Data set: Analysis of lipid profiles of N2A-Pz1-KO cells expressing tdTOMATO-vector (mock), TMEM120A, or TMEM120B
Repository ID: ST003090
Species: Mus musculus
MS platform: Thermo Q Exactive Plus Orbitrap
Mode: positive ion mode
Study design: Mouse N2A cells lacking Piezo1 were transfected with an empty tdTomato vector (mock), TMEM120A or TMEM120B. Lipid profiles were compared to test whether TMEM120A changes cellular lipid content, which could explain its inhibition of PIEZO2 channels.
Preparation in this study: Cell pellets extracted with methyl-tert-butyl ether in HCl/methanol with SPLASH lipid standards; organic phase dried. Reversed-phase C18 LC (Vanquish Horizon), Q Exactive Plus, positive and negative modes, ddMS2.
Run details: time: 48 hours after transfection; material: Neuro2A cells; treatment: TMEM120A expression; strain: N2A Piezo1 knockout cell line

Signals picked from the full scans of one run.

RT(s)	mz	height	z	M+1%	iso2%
611	319.2627	8.4e4	-	-	-
611	596.3552	2.2e5	1	38	-
611	710.3936	2.1e5	1	42	-
611	467.3321	1.2e5	-	-	-
611	315.2525	9.2e4	-	-	-
612	425.3020	4.0e5	1	25	-
612	668.3467	1.5e5	1	40	-
612	397.3140	1.0e5	-	-	-
612	700.4527	9.5e4	-	-	-
613	401.2656	2.9e5	-	-	-
613	420.3103	1.7e5	1	27	-
613	379.2837	1.5e5	1	27	-
613	425.2656	1.2e5	-	-	-
613	300.2892	9.0e4	-	-	-
613	698.3653	7.9e4	-	-	-
613	411.3075	1.2e5	-	-	-
614	680.4487	2.5e5	1	35	-
614	372.3103	1.6e5	-	-	-
614	377.2657	1.5e5	-	-	-
614	309.2755	1.2e5	1	19	-
614	337.2725	8.2e4	-	-	-
615	396.3103	3.7e5	-	-	-
615	798.5117	1.5e5	-	-	-
615	402.2690	8.4e4	-	-	-
615	452.3940	3.4e5	-	-	-
615	637.4624	1.9e5	-	-	-
616	311.2549	1.4e5	1	22	-
616	496.3757	1.7e5	1	37	-
617	556.3390	3.5e5	1	33	-
617	622.4071	1.6e5	1	41	-
617	406.3521	8.0e4	-	-	-
617	636.4229	1.6e5	-	-	-
617	562.3263	1.3e5	1	27	-
617	752.5057	9.5e4	-	-	-
618	636.4590	4.6e5	-	-	-
618	453.3975	9.6e4	-	-	-
618	330.2997	1.2e5	-	-	-
619	566.3444	1.7e5	-	-	-
619	527.3788	1.6e5	-	-	-
619	574.3859	1.3e5	-	-	-
619	631.3297	1.2e5	1	29	-
619	624.3865	9.6e4	1	37	-
619	400.3780	8.2e4	1	35	-
619	662.4015	8.6e4	1	40	-
619	354.3361	7.7e4	-	-	-
619	799.5149	7.3e4	-	-	-
620	305.2472	1.5e5	1	25	-
620	628.3552	1.3e5	-	-	-
620	408.3314	1.2e5	-	-	-
620	554.3439	9.2e4	-	-	-
620	642.5142	7.9e4	-	-	-
620	357.3833	1.2e5	1	29	-
620	335.2548	7.8e4	-	-	-
621	580.3601	3.6e5	1	33	6
621	583.3845	1.1e5	-	-	-
622	720.4803	1.0e5	1	50	-
622	702.4695	9.8e4	1	38	-
622	536.4665	8.1e4	1	40	-
623	694.4643	4.1e5	-	-	-
623	706.4645	1.3e5	-	-	-
623	716.4465	1.1e5	-	-	-
623	371.3990	9.9e4	-	-	-
623	766.4854	9.0e4	-	-	-
623	691.4728	8.9e4	-	-	-
624	606.3756	1.0e5	1	46	-
625	704.4851	2.9e5	-	-	-
625	408.3677	2.5e5	-	-	-
625	695.4677	1.5e5	-	-	-
625	522.4514	1.0e5	1	53	-
625	492.3232	8.5e4	1	34	-
625	504.3060	6.6e5	1	30	-
625	682.4645	3.2e5	-	-	-
625	718.4621	3.0e5	1	39	-
625	664.4539	2.3e5	-	-	-
625	526.2872	1.1e5	-	-	-
625	391.2026	9.6e4	1	23	-
625	704.4469	8.1e4	-	-	-
625	634.3703	7.4e4	-	-	-
626	344.2613	3.8e5	1	22	-
626	520.3395	1.2e5	-	-	-
626	478.3077	8.9e4	-	-	-
626	598.4881	8.7e4	1	43	-
627	573.3713	3.5e5	1	20	-
627	690.4693	2.2e5	-	-	-
627	705.4884	1.4e5	-	-	-
627	683.4678	1.2e5	-	-	-
627	435.3463	1.8e5	1	28	-
627	662.4746	1.7e5	1	41	-
628	554.3210	1.6e5	-	-	-
628	367.3201	1.5e5	-	-	-
628	422.3260	1.3e5	-	-	-
628	665.4572	9.5e4	-	-	-
628	584.3550	9.3e4	1	32	-
628	805.2858	8.7e4	1	40	-
629	662.4381	1.5e5	-	-	-
629	427.2816	8.8e4	-	-	-
629	423.3505	9.9e4	-	-	-
630	427.3025	6.5e5	1	25	-
630	405.3205	2.6e5	1	26	-
630	482.4045	1.6e5	-	-	-
